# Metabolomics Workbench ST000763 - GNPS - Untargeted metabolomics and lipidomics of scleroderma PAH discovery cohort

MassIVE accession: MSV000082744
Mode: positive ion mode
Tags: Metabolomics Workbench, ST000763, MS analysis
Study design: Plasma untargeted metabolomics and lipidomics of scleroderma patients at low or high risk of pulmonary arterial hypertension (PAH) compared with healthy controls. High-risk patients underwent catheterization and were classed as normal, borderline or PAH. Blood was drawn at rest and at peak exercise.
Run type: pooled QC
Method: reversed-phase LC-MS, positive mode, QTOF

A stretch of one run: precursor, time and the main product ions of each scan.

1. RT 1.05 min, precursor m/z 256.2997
x=57.0731 y=5; x=58.0683 y=3; x=60.0836 y=8; x=71.0877 y=3
x=85.1025 y=2; x=256.2993 y=100

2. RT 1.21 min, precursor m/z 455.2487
x=59.0632 y=38; x=88.1135 y=2; x=89.0653 y=2; x=119.0852 y=11
x=129.0686 y=2; x=133.0648 y=3; x=217.1595 y=2; x=228.2335 y=9
x=279.1230 y=2; x=283.1715 y=3; x=319.2636 y=2; x=377.3452 y=3
x=384.3039 y=2; x=395.3532 y=5; x=401.3459 y=8; x=402.3085 y=2
x=402.3474 y=2; x=419.3285 y=3; x=419.3508 y=8; x=437.3615 y=9
x=438.3441 y=4; x=455.2514 y=100

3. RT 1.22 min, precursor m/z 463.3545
x=59.0645 y=12; x=133.0791 y=14; x=133.0902 y=17; x=177.1104 y=23
x=222.1550 y=15; x=224.1723 y=39; x=224.1807 y=10; x=233.1012 y=10
x=250.1139 y=11; x=252.1224 y=11; x=362.2265 y=19; x=362.2417 y=13
x=370.7390 y=100; x=403.0767 y=14; x=403.2184 y=17; x=410.3149 y=29
x=427.3151 y=14; x=428.3054 y=35; x=428.3366 y=11; x=430.0897 y=21
x=446.3413 y=25; x=454.8290 y=15

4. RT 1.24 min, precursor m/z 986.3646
x=542.3209 y=9; x=544.3340 y=3; x=616.1740 y=100; x=986.3610 y=39

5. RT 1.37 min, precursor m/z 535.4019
x=162.9565 y=1; x=255.1514 y=1; x=256.2977 y=1; x=257.3045 y=1
x=283.1895 y=1; x=339.2509 y=24; x=419.2381 y=1; x=453.1596 y=1
x=475.1675 y=2; x=475.2187 y=2; x=475.2858 y=1; x=476.2241 y=9
x=482.3754 y=1; x=490.2113 y=1; x=494.1020 y=4; x=500.3885 y=2
x=517.3512 y=1; x=517.3908 y=2; x=518.2083 y=1; x=518.2350 y=1
x=518.3937 y=1; x=535.3965 y=100

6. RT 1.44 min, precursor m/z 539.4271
x=205.1623 y=3; x=319.2302 y=3; x=343.2650 y=4; x=375.3558 y=6
x=379.2780 y=7; x=390.3035 y=3; x=391.3524 y=13; x=393.3795 y=4
x=405.3755 y=4; x=407.3157 y=5; x=426.2101 y=4; x=457.3998 y=4
x=467.3857 y=10; x=468.4001 y=4; x=479.3060 y=3; x=485.4047 y=14
x=486.4048 y=10; x=503.4085 y=45; x=504.4123 y=31; x=521.4211 y=100
x=522.4243 y=13; x=539.4317 y=59

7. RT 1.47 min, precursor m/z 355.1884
x=59.0668 y=25; x=88.1107 y=26; x=100.0443 y=13; x=119.0872 y=53
x=133.0664 y=12; x=134.0616 y=9; x=144.0875 y=18; x=159.1153 y=100
x=160.1188 y=24; x=169.0996 y=13; x=187.1162 y=18; x=199.0714 y=11
x=205.1272 y=39; x=221.1133 y=55; x=229.0480 y=16; x=253.1674 y=16
x=273.1832 y=58; x=296.1709 y=13; x=297.2258 y=27; x=313.2327 y=14
x=320.2597 y=46; x=338.1870 y=42

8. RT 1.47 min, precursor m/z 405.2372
x=129.0182 y=39; x=130.0207 y=18; x=131.0223 y=21; x=139.0032 y=26
x=140.0060 y=13; x=141.0070 y=11; x=157.0141 y=13; x=159.0169 y=12
x=185.0806 y=38; x=186.0843 y=29; x=187.0871 y=27; x=218.0384 y=10
x=219.0395 y=13; x=259.1539 y=13; x=260.1576 y=15; x=261.1609 y=24
x=274.1011 y=10; x=275.1031 y=22; x=330.1610 y=20; x=331.1640 y=65
x=363.2255 y=26; x=405.2374 y=100

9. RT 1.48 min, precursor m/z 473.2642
x=59.0638 y=15; x=119.0862 y=1; x=353.1407 y=1; x=410.3716 y=1
x=413.2544 y=1; x=420.3659 y=1; x=438.3677 y=3; x=456.2527 y=1
x=456.3709 y=2; x=473.2624 y=100

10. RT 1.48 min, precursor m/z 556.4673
x=89.0611 y=11; x=133.0859 y=25; x=177.1115 y=15; x=221.1371 y=5
x=265.1653 y=2; x=283.1748 y=3; x=327.2010 y=5; x=371.2272 y=100
x=379.2896 y=2; x=391.3567 y=5; x=415.2856 y=2; x=467.3859 y=2
x=485.3980 y=2; x=497.3431 y=3; x=498.3436 y=17; x=503.4079 y=13
x=521.4183 y=44; x=539.4216 y=33

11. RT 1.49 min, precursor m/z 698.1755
x=284.3310 y=6; x=518.3115 y=4; x=521.1379 y=10; x=535.1642 y=2
x=594.1656 y=19; x=638.1564 y=100; x=656.1672 y=9; x=698.1826 y=57

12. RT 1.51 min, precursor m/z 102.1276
x=58.0679 y=2; x=60.0480 y=76; x=60.0840 y=28; x=102.1295 y=100

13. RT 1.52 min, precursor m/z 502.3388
x=83.0875 y=1; x=88.1136 y=2; x=100.1129 y=12; x=104.1085 y=1
x=119.0871 y=1; x=121.0643 y=1; x=133.0876 y=1; x=161.0181 y=1
x=165.0903 y=1; x=189.1626 y=1; x=247.2039 y=1; x=291.2325 y=2
x=313.2701 y=2; x=359.2067 y=4; x=361.2724 y=1; x=399.2486 y=3
x=403.2408 y=1; x=425.1964 y=1; x=443.2743 y=17; x=485.2864 y=2
x=485.3485 y=13; x=502.3461 y=100

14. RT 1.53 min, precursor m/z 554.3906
x=104.1084 y=2; x=184.0731 y=13; x=478.3286 y=8; x=496.3385 y=100
x=554.3925 y=16

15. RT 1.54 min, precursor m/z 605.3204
x=59.0630 y=6; x=184.0714 y=8; x=520.3281 y=4; x=546.3561 y=6
x=547.3580 y=81; x=588.4316 y=4; x=603.4866 y=5; x=605.3235 y=100

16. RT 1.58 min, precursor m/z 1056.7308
x=459.2471 y=6; x=496.3384 y=2; x=518.3196 y=100; x=1013.6516 y=2
x=1056.7400 y=61

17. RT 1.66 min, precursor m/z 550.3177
x=59.0634 y=2; x=119.0856 y=17; x=133.0651 y=4; x=135.0812 y=2
x=175.0591 y=1; x=184.0733 y=14; x=229.0025 y=1; x=235.1452 y=2
x=237.1639 y=11; x=279.1224 y=3; x=297.1338 y=3; x=309.1335 y=7
x=399.2181 y=2; x=413.1942 y=5; x=435.1667 y=5; x=491.2320 y=3
x=507.2414 y=1; x=509.1099 y=1; x=533.2870 y=52; x=550.3111 y=100

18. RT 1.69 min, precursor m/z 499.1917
x=184.0707 y=1; x=250.9842 y=2; x=393.1825 y=2; x=457.1505 y=38
x=499.1971 y=100

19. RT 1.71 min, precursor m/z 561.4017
x=59.0636 y=3; x=104.1079 y=3; x=105.1124 y=1; x=281.1661 y=1
x=337.2329 y=1; x=339.2501 y=1; x=397.1602 y=1; x=501.2343 y=2
x=502.2414 y=12; x=543.3880 y=1; x=544.4065 y=1; x=561.4083 y=100

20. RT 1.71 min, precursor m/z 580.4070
x=104.1086 y=2; x=184.0736 y=11; x=497.0902 y=2; x=504.3439 y=6
x=522.3552 y=100; x=539.1383 y=3; x=580.4070 y=24

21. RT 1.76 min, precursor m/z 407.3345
x=69.0731 y=5; x=84.0853 y=5; x=88.1138 y=69; x=89.0604 y=24
x=89.1153 y=29; x=133.0860 y=32; x=149.0265 y=37; x=155.0112 y=15
x=167.0374 y=10; x=223.1229 y=11; x=239.1503 y=71; x=282.1377 y=6
x=282.1543 y=13; x=289.2166 y=10; x=307.1796 y=10; x=325.2102 y=100
x=347.1738 y=51; x=347.2153 y=21; x=365.2198 y=14; x=372.2473 y=7
x=389.2886 y=15; x=389.3443 y=15

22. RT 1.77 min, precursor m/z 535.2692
x=59.0627 y=17; x=104.1068 y=1; x=105.0716 y=1; x=119.0865 y=4
x=120.0898 y=2; x=221.1525 y=1; x=255.1571 y=6; x=363.1739 y=2
x=398.2132 y=1; x=419.2423 y=2; x=435.1638 y=1; x=475.1419 y=1
x=475.2985 y=3; x=476.2256 y=2; x=476.2652 y=2; x=476.2823 y=1
x=476.3034 y=1; x=499.3982 y=1; x=517.4006 y=1; x=518.2595 y=23
x=518.3822 y=4; x=535.2687 y=100

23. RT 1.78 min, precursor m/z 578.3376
x=88.1132 y=29; x=102.1280 y=3; x=183.0403 y=1; x=229.0015 y=2
x=237.1670 y=1; x=435.1698 y=8; x=457.1994 y=1; x=491.2289 y=3
x=518.2549 y=1; x=533.2856 y=1; x=560.4796 y=1; x=561.2645 y=1
x=578.3363 y=100

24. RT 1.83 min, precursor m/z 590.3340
x=100.1131 y=5; x=165.0322 y=2; x=183.0412 y=6; x=184.0750 y=3
x=229.0036 y=21; x=327.2921 y=2; x=379.1054 y=5; x=417.1590 y=3
x=435.1690 y=98; x=473.2560 y=2; x=473.2737 y=3; x=491.2318 y=26
x=493.4049 y=2; x=510.4396 y=4; x=532.3390 y=11; x=555.4377 y=3
x=573.4643 y=3; x=590.3343 y=100

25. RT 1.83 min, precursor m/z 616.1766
x=133.0860 y=1; x=415.2572 y=1; x=416.2565 y=2; x=417.2586 y=2
x=498.1505 y=1; x=557.1631 y=10; x=616.1769 y=100

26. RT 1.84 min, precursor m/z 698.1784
x=184.0733 y=2; x=521.1429 y=9; x=594.1685 y=19; x=638.1566 y=100
x=656.1696 y=8; x=698.1773 y=60

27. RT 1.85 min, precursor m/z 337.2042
x=83.0906 y=6; x=89.0608 y=24; x=90.0629 y=5; x=133.0906 y=5
x=151.0963 y=83; x=152.1003 y=41; x=166.0946 y=4; x=169.1581 y=7
x=170.1597 y=6; x=170.9986 y=7; x=182.9900 y=5; x=225.0416 y=5
x=236.1390 y=5; x=253.0750 y=5; x=254.1528 y=4; x=279.0937 y=9
x=295.2159 y=5; x=302.2935 y=5; x=319.1928 y=100; x=319.2679 y=12
x=320.2350 y=4; x=320.2872 y=67

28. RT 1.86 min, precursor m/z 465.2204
x=119.0861 y=9; x=131.0863 y=4; x=145.1000 y=3; x=149.0522 y=3
x=167.0653 y=4; x=195.1191 y=3; x=197.0723 y=6; x=220.1235 y=25
x=222.1390 y=3; x=223.1456 y=12; x=224.1736 y=2; x=225.0681 y=6
x=235.1485 y=100; x=237.1641 y=24; x=259.0152 y=8; x=281.1074 y=10
x=299.1211 y=5; x=313.1345 y=10; x=331.1445 y=47; x=412.3368 y=3
x=448.3499 y=12; x=465.2183 y=33

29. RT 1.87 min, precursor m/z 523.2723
x=59.0628 y=16; x=86.0975 y=4; x=104.1078 y=21; x=105.1117 y=5
x=125.0015 y=5; x=184.0730 y=100; x=185.0770 y=24; x=340.2960 y=5
x=359.1850 y=5; x=505.3470 y=49; x=505.4203 y=9; x=521.6941 y=4
x=523.2681 y=75

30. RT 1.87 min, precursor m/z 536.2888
x=147.0183 y=5; x=165.0314 y=3; x=183.0423 y=8; x=184.0711 y=3
x=229.0019 y=24; x=379.1043 y=8; x=435.1672 y=100; x=465.3740 y=2
x=477.2754 y=2; x=491.2320 y=22; x=501.3921 y=13; x=519.2672 y=12
x=519.4054 y=17; x=536.2886 y=22

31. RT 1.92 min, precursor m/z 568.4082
x=104.1079 y=2; x=184.0727 y=11; x=492.3423 y=6; x=510.3542 y=100
x=568.4063 y=17

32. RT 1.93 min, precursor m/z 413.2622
x=59.0645 y=5; x=60.0798 y=1; x=88.1107 y=2; x=100.1168 y=2
x=102.1297 y=1; x=133.0614 y=2; x=301.1402 y=9; x=312.2083 y=2
x=336.3217 y=3; x=353.2336 y=1; x=378.3032 y=2; x=395.2389 y=2
x=395.3335 y=2; x=395.3497 y=1; x=396.3058 y=1; x=413.2680 y=100

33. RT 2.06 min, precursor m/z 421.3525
x=81.0709 y=4; x=89.0618 y=16; x=133.0869 y=20; x=136.0858 y=4
x=151.0984 y=5; x=154.9252 y=13; x=239.1480 y=100; x=257.0035 y=5
x=274.0928 y=3; x=279.2293 y=4; x=320.1934 y=6; x=326.0519 y=8
x=361.1583 y=4; x=361.1758 y=6; x=361.1919 y=6; x=361.2247 y=18
x=385.3093 y=9; x=403.3213 y=6; x=403.3539 y=15; x=404.1437 y=6
x=404.2340 y=23; x=404.2570 y=26

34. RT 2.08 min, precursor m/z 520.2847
x=171.1165 y=3; x=184.0750 y=2; x=257.0569 y=2; x=283.1118 y=5
x=313.1218 y=21; x=369.1795 y=4; x=447.1912 y=43; x=503.2548 y=100
x=520.2803 y=21

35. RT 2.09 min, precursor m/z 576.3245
x=88.1139 y=42; x=119.0863 y=22; x=133.0650 y=5; x=235.1480 y=1
x=243.1007 y=1; x=263.1278 y=9; x=307.1201 y=3; x=397.2017 y=10
x=411.1811 y=5; x=531.2741 y=54; x=576.3237 y=100

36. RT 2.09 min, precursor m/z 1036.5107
x=119.0860 y=4; x=307.1180 y=2; x=397.1982 y=7; x=411.1826 y=3
x=531.2733 y=100; x=548.3007 y=45; x=1036.5084 y=35

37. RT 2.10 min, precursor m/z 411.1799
x=59.0637 y=4; x=89.0641 y=6; x=105.0724 y=6; x=111.0481 y=4
x=133.0655 y=59; x=135.0805 y=6; x=177.1092 y=12; x=180.1713 y=3
x=199.1225 y=3; x=208.1708 y=4; x=221.1414 y=6; x=261.1205 y=7
x=296.1849 y=18; x=304.6966 y=9; x=310.1703 y=31; x=327.0760 y=4
x=351.1464 y=3; x=351.2017 y=8; x=375.3406 y=3; x=393.3400 y=5
x=394.3708 y=5; x=411.1784 y=100

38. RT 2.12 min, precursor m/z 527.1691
x=89.0616 y=3; x=133.0857 y=3; x=177.1141 y=2; x=184.0734 y=3
x=185.0781 y=3; x=223.0524 y=3; x=224.0586 y=3; x=272.2126 y=2
x=280.1170 y=2; x=321.0282 y=2; x=327.2003 y=7; x=328.2057 y=6
x=336.1828 y=3; x=453.1255 y=4; x=454.1280 y=15; x=457.1496 y=10
x=471.1081 y=7; x=509.4161 y=3; x=510.1870 y=100; x=510.4070 y=12
x=527.1732 y=65

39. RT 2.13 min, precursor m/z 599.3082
x=69.0472 y=8; x=111.0936 y=4; x=119.0863 y=13; x=133.0649 y=4
x=219.1754 y=11; x=263.1293 y=6; x=307.1201 y=3; x=346.1779 y=2
x=397.2055 y=7; x=411.1767 y=2; x=470.2240 y=5; x=531.2735 y=58
x=538.2997 y=1; x=539.2840 y=3; x=539.3081 y=2; x=539.3346 y=3
x=558.4343 y=2; x=563.3145 y=1; x=581.4392 y=4; x=581.4637 y=3
x=582.2519 y=5; x=599.3087 y=100

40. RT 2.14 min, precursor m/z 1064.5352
x=531.2731 y=15; x=532.3422 y=3; x=533.3434 y=6; x=534.3419 y=3
x=554.2702 y=2; x=555.2652 y=4; x=556.2681 y=3; x=575.3186 y=3
x=576.3249 y=100; x=616.1846 y=3; x=1064.5414 y=21

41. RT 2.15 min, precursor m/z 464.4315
x=84.0850 y=3; x=88.1138 y=79; x=155.0113 y=2; x=163.1470 y=3
x=171.1375 y=54; x=223.0597 y=2; x=223.1698 y=5; x=273.2228 y=2
x=292.2997 y=38; x=303.1813 y=5; x=305.2136 y=2; x=310.3107 y=26
x=345.2099 y=2; x=390.2761 y=6; x=401.3379 y=6; x=411.3246 y=6
x=429.3372 y=11; x=446.3064 y=22; x=447.2330 y=4; x=447.3398 y=12
x=462.8297 y=3; x=464.4320 y=100

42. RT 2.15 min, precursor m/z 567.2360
x=59.0636 y=17; x=310.1874 y=3; x=317.2051 y=7; x=325.2075 y=3
x=447.2706 y=12; x=507.2729 y=5; x=507.3044 y=4; x=507.3232 y=11
x=507.3427 y=7; x=508.2563 y=4; x=509.2191 y=7; x=514.4670 y=4
x=526.2254 y=11; x=531.4534 y=4; x=532.4265 y=8; x=532.4528 y=20
x=549.3582 y=4; x=549.3815 y=6; x=549.4042 y=6; x=549.4420 y=17
x=550.4515 y=17; x=567.2336 y=100

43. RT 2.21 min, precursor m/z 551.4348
x=119.0861 y=6; x=120.0882 y=4; x=238.1676 y=2; x=295.1949 y=100
x=313.2043 y=4; x=439.1422 y=2; x=534.2850 y=41; x=551.4330 y=90

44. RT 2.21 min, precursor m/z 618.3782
x=88.1137 y=100; x=531.2823 y=5; x=558.3615 y=4; x=558.4421 y=14
x=559.1635 y=11; x=618.3787 y=49

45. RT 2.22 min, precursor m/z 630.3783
x=89.0610 y=1; x=100.1136 y=5; x=119.0860 y=5; x=133.0648 y=1
x=133.0856 y=1; x=177.1132 y=1; x=235.1492 y=1; x=263.1297 y=2
x=297.2411 y=1; x=307.1174 y=1; x=397.2008 y=3; x=411.1835 y=1
x=415.2552 y=1; x=416.2598 y=3; x=417.2604 y=4; x=518.2700 y=1
x=531.2753 y=19; x=548.3608 y=1; x=571.3039 y=1; x=589.4028 y=1
x=613.4979 y=1; x=630.3779 y=100

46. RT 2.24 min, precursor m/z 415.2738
x=119.0859 y=5; x=295.1941 y=100; x=313.2039 y=3; x=355.2144 y=18
x=355.2491 y=6; x=415.2791 y=12

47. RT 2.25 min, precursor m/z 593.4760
x=279.2317 y=2; x=295.1957 y=4; x=296.2015 y=3; x=337.2834 y=1
x=339.2516 y=1; x=355.2828 y=1; x=401.3469 y=1; x=403.3600 y=2
x=431.3174 y=1; x=460.3686 y=1; x=473.2921 y=1; x=522.4351 y=1
x=533.3391 y=1; x=540.4532 y=1; x=552.2361 y=1; x=552.4360 y=4
x=557.4573 y=3; x=558.4596 y=10; x=575.4624 y=5; x=576.4630 y=3
x=576.4841 y=2; x=593.4709 y=100

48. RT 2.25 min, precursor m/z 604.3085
x=74.0977 y=4; x=88.1132 y=3; x=104.1069 y=5; x=184.0677 y=2
x=341.3008 y=5; x=399.2887 y=2; x=435.1666 y=4; x=443.2630 y=2
x=465.2328 y=2; x=487.2834 y=38; x=524.4436 y=2; x=546.3548 y=71
x=568.3398 y=2; x=586.3265 y=3; x=587.2531 y=2; x=587.2907 y=5
x=604.3127 y=100

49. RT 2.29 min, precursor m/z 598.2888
x=104.1052 y=9; x=162.9445 y=4; x=177.1185 y=4; x=403.3618 y=3
x=416.3639 y=4; x=447.2174 y=5; x=447.2271 y=4; x=506.2807 y=6
x=524.3759 y=3; x=525.3764 y=17; x=538.2788 y=6; x=545.4319 y=3
x=545.4811 y=4; x=562.4930 y=24; x=563.4598 y=10; x=563.4952 y=6
x=580.4574 y=10; x=580.4979 y=33; x=580.5282 y=4; x=581.2359 y=5
x=581.3086 y=2; x=598.2974 y=100

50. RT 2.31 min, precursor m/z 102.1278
x=53.0076 y=1; x=58.0679 y=1; x=60.0478 y=52; x=60.0847 y=28
x=102.1294 y=100

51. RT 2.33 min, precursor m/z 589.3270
x=59.0634 y=25; x=531.2769 y=3; x=546.3502 y=2; x=547.3622 y=2
x=589.3256 y=100

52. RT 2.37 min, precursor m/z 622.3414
x=104.1078 y=3; x=162.9455 y=1; x=184.0729 y=12; x=240.0977 y=1
x=399.3311 y=1; x=447.2079 y=2; x=447.2291 y=1; x=459.2153 y=4
x=503.2430 y=3; x=506.2909 y=6; x=524.3725 y=1; x=546.3500 y=2
x=562.3153 y=11; x=563.2703 y=1; x=563.3145 y=1; x=566.2492 y=1
x=587.4625 y=1; x=605.4490 y=1; x=622.3366 y=100

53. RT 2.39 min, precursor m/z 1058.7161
x=104.1061 y=1; x=487.2859 y=3; x=524.3684 y=8; x=525.3629 y=2
x=525.3894 y=1; x=526.3605 y=1; x=526.3824 y=4; x=527.3700 y=3
x=530.3784 y=1; x=546.3554 y=21; x=547.3527 y=4; x=562.3231 y=1
x=618.4819 y=1; x=776.3970 y=1; x=917.5700 y=1; x=1047.6858 y=1
x=1047.7389 y=15; x=1058.7185 y=100

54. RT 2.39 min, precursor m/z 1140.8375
x=487.2773 y=5; x=546.3516 y=100; x=547.3510 y=2; x=1140.8384 y=82

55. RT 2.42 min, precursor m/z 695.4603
x=59.0653 y=12; x=100.1130 y=7; x=184.0740 y=8; x=295.1980 y=5
x=305.2303 y=6; x=413.2651 y=31; x=437.1825 y=6; x=554.3400 y=50
x=554.8498 y=5; x=580.5401 y=90; x=610.3203 y=28; x=617.1655 y=11
x=634.4475 y=6; x=635.1737 y=10; x=635.2198 y=7; x=635.3831 y=14
x=635.4467 y=100; x=636.3925 y=6; x=637.4234 y=5; x=659.4797 y=9
x=677.4318 y=13; x=678.3881 y=7

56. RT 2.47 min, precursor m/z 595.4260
x=185.1180 y=1; x=279.2310 y=3; x=297.2446 y=1; x=315.2537 y=1
x=316.2025 y=5; x=375.3686 y=2; x=391.3592 y=3; x=405.3730 y=3
x=417.3353 y=1; x=421.3696 y=1; x=435.3462 y=5; x=463.3806 y=1
x=477.3892 y=1; x=523.4515 y=1; x=535.3615 y=1; x=541.4626 y=2
x=542.4635 y=1; x=559.4739 y=13; x=560.4761 y=10; x=577.4837 y=28
x=578.4824 y=4; x=595.4344 y=100

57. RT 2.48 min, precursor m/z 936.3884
x=581.2474 y=2; x=610.1512 y=2; x=637.3093 y=18; x=654.1290 y=31
x=654.3332 y=11; x=654.4645 y=1; x=672.1478 y=3; x=876.5995 y=1
x=936.3828 y=100

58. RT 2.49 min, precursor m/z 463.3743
x=165.0899 y=3; x=205.1198 y=2; x=345.2792 y=2; x=403.2154 y=40
x=403.2530 y=1; x=427.3519 y=13; x=427.3709 y=6; x=428.3130 y=5
x=445.3671 y=5; x=445.3942 y=1; x=463.3748 y=100

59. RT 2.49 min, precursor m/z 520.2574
x=147.0207 y=8; x=184.0720 y=3; x=239.1562 y=2; x=240.1659 y=3
x=241.0626 y=4; x=321.0280 y=29; x=377.0905 y=92; x=433.1515 y=42
x=447.1715 y=7; x=467.3917 y=3; x=503.2350 y=100; x=503.3032 y=2
x=503.4100 y=10; x=520.2595 y=40

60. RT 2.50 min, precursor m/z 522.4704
x=88.1121 y=40; x=104.1104 y=1; x=184.0740 y=5; x=322.0310 y=2
x=378.0958 y=5; x=379.0968 y=5; x=392.3516 y=1; x=435.1652 y=5
x=449.1298 y=1; x=449.1881 y=1; x=487.1258 y=1; x=487.3828 y=2
x=487.4135 y=1; x=504.3401 y=2; x=504.4056 y=5; x=505.2351 y=8
x=505.3563 y=1; x=505.3835 y=2; x=505.4021 y=1; x=505.4338 y=3
x=522.4715 y=100
